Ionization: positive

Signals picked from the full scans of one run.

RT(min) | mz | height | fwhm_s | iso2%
16.67 | 182.193 | 2.5e1 | 4 | -
16.67 | 512.531 | 1.3e1 | 6 | -
16.67 | 533.490 | 1.1e1 | 4 | -
16.67 | 658.504 | 8.1e0 | 5 | -
16.67 | 130.164 | 7.1e0 | 5 | -
16.68 | 592.577 | 2.6e1 | 6 | -
16.68 | 603.558 | 1.9e1 | 6 | -
16.68 | 548.517 | 1.9e1 | 7 | -
16.68 | 560.520 | 1.5e1 | 5 | -
16.68 | 564.558 | 3.2e1 | 7 | -
16.68 | 546.506 | 1.4e1 | 6 | -
16.69 | 646.634 | 2.2e1 | 5 | -
16.69 | 637.651 | 1.9e1 | 6 | -
16.69 | 593.456 | 1.4e1 | 4 | -
16.69 | 215.122 | 1.0e1 | 4 | -
16.69 | 149.925 | 6.1e0 | 5 | -
16.70 | 578.571 | 2.2e1 | 4 | -
16.70 | 217.100 | 1.7e1 | 5 | -
16.70 | 535.498 | 1.1e1 | 5 | -
16.70 | 689.687 | 8.9e0 | 7 | -
16.71 | 588.541 | 2.2e1 | 6 | -
16.71 | 553.559 | 1.3e1 | 5 | -
16.72 | 620.615 | 2.7e1 | 9 | -
16.72 | 574.531 | 1.4e1 | 4 | -
16.72 | 112.086 | 1.0e1 | 3 | -
16.72 | 520.502 | 1.0e1 | 3 | -
16.72 | 615.529 | 1.0e1 | 4 | -
16.72 | 530.457 | 6.4e0 | 4 | -
16.73 | 359.246 | 1.4e1 | 4 | -
16.73 | 551.540 | 1.2e1 | 3 | -
16.73 | 597.527 | 1.1e1 | 3 | -
16.73 | 610.181 | 1.0e1 | 4 | -
16.73 | 103.960 | 2.7e1 | 8 | -
16.73 | 522.506 | 2.5e1 | 4 | -
16.73 | 634.616 | 2.0e1 | 6 | -
16.73 | 406.336 | 1.7e1 | 4 | -
16.73 | 229.144 | 1.5e1 | 11 | -
16.74 | 540.556 | 2.0e1 | 11 | -
16.74 | 558.500 | 1.2e1 | 10 | -
16.74 | 601.531 | 9.1e0 | 4 | -
16.75 | 604.570 | 2.7e1 | 6 | -
16.75 | 632.610 | 2.0e1 | 5 | -
16.76 | 620.601 | 2.7e1 | 5 | -
16.77 | 562.536 | 2.6e1 | 5 | -
16.77 | 495.470 | 8.1e0 | 7 | -
16.78 | 634.627 | 3.3e1 | 9 | -
16.78 | 273.171 | 3.3e1 | 5 | -
16.78 | 496.471 | 1.3e1 | 4 | -
16.78 | 665.671 | 1.1e1 | 5 | -
16.79 | 606.605 | 3.1e1 | 5 | -
16.79 | 678.684 | 1.4e1 | 4 | -
16.79 | 149.930 | 6.1e0 | 6 | -
16.79 | 146.981 | 3.5e1 | 21 | -
16.79 | 539.163 | 3.2e1 | 5 | -
16.80 | 550.180 | 3.7e1 | 4 | -
16.80 | 580.592 | 2.5e1 | 2 | -
16.80 | 616.605 | 2.3e1 | 5 | -
16.80 | 149.025 | 2.0e1 | 3 | -
16.80 | 702.687 | 1.5e1 | 8 | -
16.80 | 279.160 | 1.0e1 | 4 | -
16.81 | 616.588 | 2.0e1 | 4 | -
16.81 | 573.513 | 1.8e1 | 4 | -
16.81 | 184.990 | 1.3e1 | 3 | -
16.81 | 571.495 | 1.2e1 | 4 | -
16.81 | 512.521 | 1.2e1 | 4 | -
16.81 | 530.475 | 9.1e0 | 3 | -
16.81 | 341.225 | 7.0e0 | 3 | -
16.82 | 645.628 | 1.2e1 | 4 | -
16.82 | 693.707 | 9.1e0 | 5 | -
16.82 | 142.099 | 7.1e0 | 4 | -
16.83 | 592.571 | 3.7e1 | 4 | -
16.83 | 217.106 | 2.9e1 | 5 | -
16.83 | 576.548 | 2.7e1 | 6 | -
16.83 | 250.184 | 1.3e1 | 5 | -
16.83 | 111.519 | 7.4e0 | 5 | -
16.84 | 636.643 | 2.8e1 | 4 | -
16.84 | 618.606 | 2.7e1 | 7 | -
16.84 | 664.687 | 1.7e1 | 5 | -
16.84 | 570.457 | 9.1e0 | 6 | -
16.84 | 509.487 | 9.1e0 | 5 | -
16.84 | 102.130 | 4.6e1 | 18 | -
16.84 | 562.520 | 2.3e1 | 5 | -
16.84 | 584.511 | 1.4e1 | 4 | -
16.84 | 399.307 | 1.3e1 | 4 | -
16.84 | 520.490 | 1.3e1 | 5 | -
16.84 | 112.089 | 1.1e1 | 9 | -
16.84 | 619.431 | 1.1e1 | 5 | -
16.84 | 586.532 | 1.1e1 | 9 | -
16.85 | 149.030 | 2.2e1 | 3 | -
16.85 | 593.460 | 1.9e1 | 5 | -
16.85 | 628.562 | 1.8e1 | 6 | -
16.85 | 587.531 | 1.7e1 | 3 | -
16.85 | 666.671 | 1.5e1 | 6 | -
16.85 | 173.083 | 1.0e1 | 6 | -
16.86 | 580.588 | 3.3e1 | 7 | -
16.86 | 136.023 | 1.5e1 | 3 | -
16.87 | 704.705 | 1.7e1 | 5 | -
16.87 | 158.967 | 1.2e1 | 4 | -
16.87 | 642.598 | 1.2e1 | 4 | -
16.87 | 584.614 | 1.1e1 | 10 | -
